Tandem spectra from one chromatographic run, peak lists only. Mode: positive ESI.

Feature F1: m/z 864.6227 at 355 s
|M/Z|intensity|
|:-:|:-:|
|864.625|18|
|861.837|2|
|846.632|3|
|846.569|3|
|806.567|100|
|804.556|1|
|804.510|2|
|679.566|15|
|678.541|2|
|604.575|2|
|604.536|24|
|603.531|5|
|521.510|1|
|184.074|15|

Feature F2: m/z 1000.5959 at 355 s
|M/Z|intensity|
|:-:|:-:|
|1000.599|31|
|806.572|100|
|804.052|2|
|627.530|9|
|341.305|2|
|184.073|10|

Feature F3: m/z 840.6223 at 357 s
|M/Z|intensity|
|:-:|:-:|
|822.595|1|
|782.568|100|
|655.557|60|
|654.554|11|
|653.548|6|
|651.533|2|
|628.537|1|
|627.534|2|
|184.073|16|

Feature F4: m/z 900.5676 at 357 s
|M/Z|intensity|
|:-:|:-:|
|900.567|33|
|706.536|100|
|704.303|2|
|603.530|2|
|601.515|2|
|184.073|16|

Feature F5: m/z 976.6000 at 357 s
|M/Z|intensity|
|:-:|:-:|
|976.599|28|
|782.571|100|
|184.073|11|

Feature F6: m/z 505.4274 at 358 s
|M/Z|intensity|
|:-:|:-:|
|505.426|100|
|445.382|17|
|445.367|37|
|427.360|15|
|403.358|34|
|262.254|3|
|179.074|9|
|167.069|3|
|166.100|13|
|165.093|11|
|151.072|2|
|137.059|3|
|82.074|3|
|59.063|8|

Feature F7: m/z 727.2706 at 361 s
|M/Z|intensity|
|:-:|:-:|
|687.573|7|
|668.499|12|
|601.517|14|
|586.490|6|
|522.529|3|
|504.488|3|
|186.104|3|
|186.082|1|
|185.077|4|
|184.074|100|
|166.067|2|
|124.999|17|
|86.096|1|

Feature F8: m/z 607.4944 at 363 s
|M/Z|intensity|
|:-:|:-:|
|607.491|44|
|605.475|2|
|589.478|100|
|547.509|4|
|449.397|2|
|447.379|3|
|429.371|3|
|413.270|4|
|351.250|12|
|313.275|21|
|277.217|19|
|217.186|3|
|199.151|2|
|161.131|1|
|151.114|5|
|119.089|1|

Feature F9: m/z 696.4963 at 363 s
|M/Z|intensity|
|:-:|:-:|
|696.489|100|
|678.508|5|
|643.508|4|
|581.534|4|
|555.479|5|
|484.275|3|
|361.295|3|
|361.268|33|
|361.239|1|
|341.331|2|
|337.278|4|
|336.263|2|
|336.226|17|
|251.240|3|
|175.149|1|
|173.132|1|
|143.112|1|
|121.099|2|
|109.124|2|

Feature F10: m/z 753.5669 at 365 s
|M/Z|intensity|
|:-:|:-:|
|753.564|100|
|751.176|2|
|694.504|3|
|693.196|1|
|627.539|12|
|612.552|1|
|612.506|5|
|611.518|1|
|610.593|1|
|600.540|1|
|600.501|6|
|599.481|2|
|570.503|2|
|430.415|1|
|389.312|2|
|363.283|1|
|362.279|1|
|361.282|1|
|263.237|1|
|195.031|1|
|185.077|2|
|184.073|10|

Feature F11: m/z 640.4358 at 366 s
|M/Z|intensity|
|:-:|:-:|
|623.400|7|
|623.321|14|
|446.395|12|
|429.370|42|
|264.273|6|
|195.037|100|
|165.112|2|
|165.090|19|
|116.968|10|
|59.064|4|

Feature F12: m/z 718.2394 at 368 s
|M/Z|intensity|
|:-:|:-:|
|715.336|2|
|699.576|4|
|185.078|4|
|184.074|100|
|166.065|1|
|125.001|6|
|86.098|2|

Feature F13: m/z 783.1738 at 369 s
|M/Z|intensity|
|:-:|:-:|
|780.084|3|
|496.339|1|
|185.075|1|
|184.074|100|
|125.001|6|
|86.099|3|

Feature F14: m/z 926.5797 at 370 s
|M/Z|intensity|
|:-:|:-:|
|926.582|39|
|866.592|3|
|782.546|11|
|732.554|100|
|184.074|62|

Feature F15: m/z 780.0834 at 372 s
|M/Z|intensity|
|:-:|:-:|
|762.322|1|
|760.594|4|
|759.580|16|
|758.570|78|
|575.503|6|
|520.344|4|
|502.323|9|
|496.336|11|
|478.339|1|
|478.326|6|
|186.090|1|
|185.925|1|
|185.127|1|
|185.079|3|
|184.967|1|
|184.858|7|
|184.073|100|
|166.063|5|
|125.001|24|
|86.097|3|

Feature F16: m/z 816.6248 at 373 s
|M/Z|intensity|
|:-:|:-:|
|759.186|2|
|759.062|2|
|758.568|100|
|675.537|1|
|675.517|3|
|631.558|28|
|630.556|6|
|629.551|4|
|184.073|22|

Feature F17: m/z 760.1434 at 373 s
|M/Z|intensity|
|:-:|:-:|
|758.571|2|
|757.168|2|
|185.077|16|
|184.074|100|
|125.001|5|
|86.099|2|

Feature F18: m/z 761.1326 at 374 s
|M/Z|intensity|
|:-:|:-:|
|759.570|2|
|758.157|4|
|186.078|12|
|185.077|29|
|184.074|100|
|125.001|5|
|86.099|3|

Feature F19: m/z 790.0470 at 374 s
|M/Z|intensity|
|:-:|:-:|
|790.047|38|
|661.923|1|
|649.523|4|
|605.542|3|
|604.538|100|
|603.534|12|
|600.511|1|
|527.331|3|
|526.330|4|
|502.330|3|
|502.261|1|
|479.341|1|
|478.331|4|
|374.174|1|
|184.075|2|
|86.098|1|

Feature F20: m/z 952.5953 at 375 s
|M/Z|intensity|
|:-:|:-:|
|952.594|20|
|758.569|100|
|184.074|14|

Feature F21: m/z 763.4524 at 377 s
|M/Z|intensity|
|:-:|:-:|
|665.459|3|
|622.535|6|
|600.506|3|
|578.566|9|
|578.521|73|
|577.552|3|
|577.521|10|
|187.082|15|
|186.088|5|
|186.075|18|
|185.078|27|
|184.074|100|
|125.003|5|

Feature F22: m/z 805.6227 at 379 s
|M/Z|intensity|
|:-:|:-:|
|805.615|100|
|785.587|30|
|784.613|9|
|784.574|14|
|782.561|6|
|747.569|23|
|746.508|7|
|746.480|20|
|739.462|2|
|650.525|2|
|622.488|16|
|621.479|2|
|619.544|2|
|600.501|2|
|599.513|2|
|504.339|4|
|185.127|2|
|185.079|3|
|184.074|83|
|125.002|4|

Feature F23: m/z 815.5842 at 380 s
|M/Z|intensity|
|:-:|:-:|
|630.553|100|
|629.549|13|
|628.543|1|

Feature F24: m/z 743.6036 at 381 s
|M/Z|intensity|
|:-:|:-:|
|743.600|67|
|741.228|2|
|725.602|1|
|602.512|100|
|601.509|18|
|600.605|1|
|600.504|20|
|599.512|2|
|599.497|2|
|575.501|23|
|316.284|2|
|315.302|1|
|315.280|4|
|314.276|6|
|313.274|4|
|204.181|1|
|184.073|41|
|125.004|1|

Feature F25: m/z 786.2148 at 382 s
|M/Z|intensity|
|:-:|:-:|
|784.587|24|
|783.108|2|
|783.073|2|
|522.351|2|
|504.346|2|
|502.322|1|
|185.076|19|
|184.074|100|
|166.063|2|
|125.001|7|
|86.098|2|

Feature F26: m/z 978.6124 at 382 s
|M/Z|intensity|
|:-:|:-:|
|978.611|24|
|784.585|100|
|783.581|1|
|653.546|3|
|184.073|11|

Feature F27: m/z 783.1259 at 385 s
|M/Z|intensity|
|:-:|:-:|
|781.119|6|
|780.066|2|
|599.505|10|
|496.337|5|
|313.269|7|
|185.075|3|
|184.073|100|
|125.003|5|
|86.101|2|

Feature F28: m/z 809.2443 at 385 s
|M/Z|intensity|
|:-:|:-:|
|807.024|3|
|806.990|1|
|806.052|1|
|806.015|1|
|185.075|3|
|184.074|100|
|125.001|6|
|86.099|1|

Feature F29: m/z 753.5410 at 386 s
|M/Z|intensity|
|:-:|:-:|
|694.513|94|
|627.539|100|
|612.526|3|
|612.503|3|
|581.542|3|
|570.526|48|
|361.273|4|
|343.257|2|
|341.323|5|
|341.306|12|
|287.236|5|
|269.225|4|
|184.072|5|
|183.044|3|
|86.103|2|

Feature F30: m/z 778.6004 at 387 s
|M/Z|intensity|
|:-:|:-:|
|637.519|17|
|606.547|4|
|605.582|2|
|579.531|100|
|184.073|11|

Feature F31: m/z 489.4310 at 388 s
|M/Z|intensity|
|:-:|:-:|
|489.429|100|
|447.381|46|
|429.393|10|
|429.373|31|
|403.406|6|
|403.392|4|
|403.365|4|
|387.362|8|
|387.353|10|
|373.344|2|
|369.340|2|
|355.306|6|
|233.157|5|
|191.146|17|
|177.089|18|
|169.086|22|
|165.091|7|
|163.072|5|
|151.078|10|
|137.099|5|
|131.087|4|
|125.136|5|

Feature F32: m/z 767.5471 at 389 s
|M/Z|intensity|
|:-:|:-:|
|765.136|5|
|626.521|100|
|625.518|10|
|527.332|2|
|526.328|2|
|481.345|1|
|480.345|1|
|340.293|6|
|339.289|6|
|185.076|13|
|184.074|71|
|125.001|2|
|86.098|1|

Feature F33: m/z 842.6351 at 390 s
|M/Z|intensity|
|:-:|:-:|
|784.585|3|
|701.543|1|
|657.570|100|
|656.567|19|
|655.565|11|

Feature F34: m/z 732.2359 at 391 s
|M/Z|intensity|
|:-:|:-:|
|729.278|2|
|713.595|4|
|185.076|3|
|184.074|100|
|166.062|1|
|125.000|5|
|86.099|2|

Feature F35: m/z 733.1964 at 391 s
|M/Z|intensity|
|:-:|:-:|
|731.594|1|
|714.601|1|
|714.577|1|
|185.076|16|
|184.074|100|
|125.001|5|
|86.099|2|

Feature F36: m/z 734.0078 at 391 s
|M/Z|intensity|
|:-:|:-:|
|732.279|1|
|732.238|4|
|731.311|2|
|731.243|1|
|715.602|3|
|496.337|1|
|478.336|2|
|186.077|8|
|185.077|22|
|184.073|100|
|125.000|5|
|86.098|2|

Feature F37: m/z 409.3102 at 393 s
|M/Z|intensity|
|:-:|:-:|
|409.309|100|
|381.317|3|
|353.253|15|
|325.247|1|
|311.204|4|
|309.224|5|
|297.183|12|
|296.224|3|
|296.209|2|
|281.190|6|
|269.183|2|
|247.204|7|
|241.129|6|
|239.146|4|
|233.194|2|
|203.146|2|
|195.036|2|
|189.162|2|
|177.163|2|
|121.102|2|
|57.085|2|
|57.075|3|

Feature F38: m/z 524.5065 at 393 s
|M/Z|intensity|
|:-:|:-:|
|524.499|12|
|506.494|100|
|488.482|8|
|476.495|7|
|453.393|3|
|282.282|7|
|268.264|11|
|264.268|18|
|256.266|3|
|254.248|2|
|250.252|91|
|238.254|6|
|236.238|7|
|224.248|3|
|224.233|1|
|184.093|2|
|121.102|1|

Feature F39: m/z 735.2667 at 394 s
|M/Z|intensity|
|:-:|:-:|
|732.244|2|
|496.334|1|
|185.076|3|
|184.073|100|
|125.000|6|
|86.098|3|

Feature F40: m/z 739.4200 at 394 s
|M/Z|intensity|
|:-:|:-:|
|186.079|18|
|185.075|19|
|184.073|100|
|124.997|3|

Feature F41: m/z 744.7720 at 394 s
|M/Z|intensity|
|:-:|:-:|
|742.227|3|
|603.525|55|
|602.521|8|
|601.518|5|
|184.074|100|
|125.000|3|
|86.098|1|

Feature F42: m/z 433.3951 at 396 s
|M/Z|intensity|
|:-:|:-:|
|433.394|100|
|398.389|2|
|195.035|3|
|167.097|14|
|167.068|1|
|166.119|1|
|166.095|36|
|165.092|40|
|138.102|1|
|137.094|2|
|120.089|2|
|116.974|1|
|112.124|1|
|111.122|2|
|109.102|1|
|98.105|2|
|97.102|2|
|83.088|2|
|70.079|1|
|69.075|2|
|57.072|1|

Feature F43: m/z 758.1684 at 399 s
|M/Z|intensity|
|:-:|:-:|
|755.292|1|
|755.214|4|
|739.653|2|
|739.608|5|
|616.528|1|
|184.074|100|
|166.061|1|
|125.002|8|
|86.099|1|

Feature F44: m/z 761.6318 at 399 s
|M/Z|intensity|
|:-:|:-:|
|759.176|12|
|578.523|2|
|523.358|1|
|505.348|1|
|497.342|2|
|496.341|1|
|185.076|37|
|184.969|1|
|184.855|3|
|184.074|100|
|166.063|1|
|125.000|9|
|86.099|3|

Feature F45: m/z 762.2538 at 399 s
|M/Z|intensity|
|:-:|:-:|
|759.178|3|
|186.078|1|
|185.077|21|
|184.074|100|
|166.064|1|
|125.001|7|
|86.098|2|

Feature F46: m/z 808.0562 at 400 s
|M/Z|intensity|
|:-:|:-:|
|651.535|15|
|225.117|4|
|225.101|6|
|184.074|100|

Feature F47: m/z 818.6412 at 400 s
|M/Z|intensity|
|:-:|:-:|
|815.995|1|
|760.585|100|
|759.543|1|
|759.512|1|
|758.159|1|
|677.552|18|
|633.576|4|
|631.555|3|
|184.074|44|

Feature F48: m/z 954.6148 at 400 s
|M/Z|intensity|
|:-:|:-:|
|954.612|17|
|760.586|100|
|184.073|13|

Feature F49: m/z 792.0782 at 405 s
|M/Z|intensity|
|:-:|:-:|
|651.535|39|
|606.555|100|
|605.560|14|
|184.075|39|
|125.000|2|
|111.120|2|

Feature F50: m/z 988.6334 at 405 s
|M/Z|intensity|
|:-:|:-:|
|988.645|13|
|953.674|2|
|835.619|1|
|794.599|100|
|793.594|1|
|625.521|1|
|361.984|1|
|184.073|13|

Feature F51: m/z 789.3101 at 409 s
|M/Z|intensity|
|:-:|:-:|
|787.598|6|
|786.591|40|
|603.533|2|
|524.367|4|
|506.355|2|
|502.327|2|
|186.076|10|
|185.075|27|
|184.854|3|
|184.073|100|
|166.063|3|
|125.000|11|
|86.098|2|

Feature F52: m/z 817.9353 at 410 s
|M/Z|intensity|
|:-:|:-:|
|813.608|14|
|799.573|3|
|758.582|6|
|675.424|7|
|664.242|7|
|632.569|100|
|632.533|3|
|631.582|1|
|631.559|3|
|627.548|6|
|603.531|5|
|526.331|11|
|506.359|20|
|502.357|4|
|502.325|20|
|502.264|5|
|187.085|2|
|186.077|17|
|185.075|21|
|184.072|38|
|124.998|3|
|86.095|4|

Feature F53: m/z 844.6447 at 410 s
|M/Z|intensity|
|:-:|:-:|
|844.656|14|
|787.458|1|
|786.761|1|
|786.600|100|
|784.142|3|
|703.572|11|
|184.072|18|

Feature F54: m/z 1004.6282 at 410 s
|M/Z|intensity|
|:-:|:-:|
|1004.631|17|
|810.597|100|
|184.073|11|

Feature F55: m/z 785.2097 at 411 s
|M/Z|intensity|
|:-:|:-:|
|184.073|100|
|125.003|12|

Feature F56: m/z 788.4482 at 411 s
|M/Z|intensity|
|:-:|:-:|
|786.098|7|
|603.535|2|
|186.078|12|
|185.076|32|
|184.074|100|
|125.001|4|
|86.098|2|

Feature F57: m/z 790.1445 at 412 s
|M/Z|intensity|
|:-:|:-:|
|788.598|19|
|605.550|2|
|186.077|24|
|185.077|35|
|184.073|100|
|125.000|5|
|86.098|2|

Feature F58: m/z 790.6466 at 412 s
|M/Z|intensity|
|:-:|:-:|
|788.097|1|
|605.549|100|
|603.652|2|
|352.283|2|
|187.081|3|
|186.078|13|
|185.077|14|
|184.073|27|

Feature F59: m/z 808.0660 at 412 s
|M/Z|intensity|
|:-:|:-:|
|788.592|5|
|787.599|9|
|786.601|5|
|749.523|2|
|651.535|100|
|184.071|11|
|119.090|4|

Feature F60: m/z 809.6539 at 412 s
|M/Z|intensity|
|:-:|:-:|
|809.646|100|
|808.017|3|
|807.031|4|
|791.634|2|
|750.570|1|
|750.510|35|
|749.506|3|
|626.518|25|
|625.517|3|
|604.532|7|
|603.527|2|
|184.073|60|
|146.982|4|
|125.000|2|

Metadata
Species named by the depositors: Homo sapiens/Rattus norvegicus
Study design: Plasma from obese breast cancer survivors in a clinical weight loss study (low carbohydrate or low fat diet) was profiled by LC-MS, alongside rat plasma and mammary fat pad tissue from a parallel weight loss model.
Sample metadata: method: QTOF positive mode
Project: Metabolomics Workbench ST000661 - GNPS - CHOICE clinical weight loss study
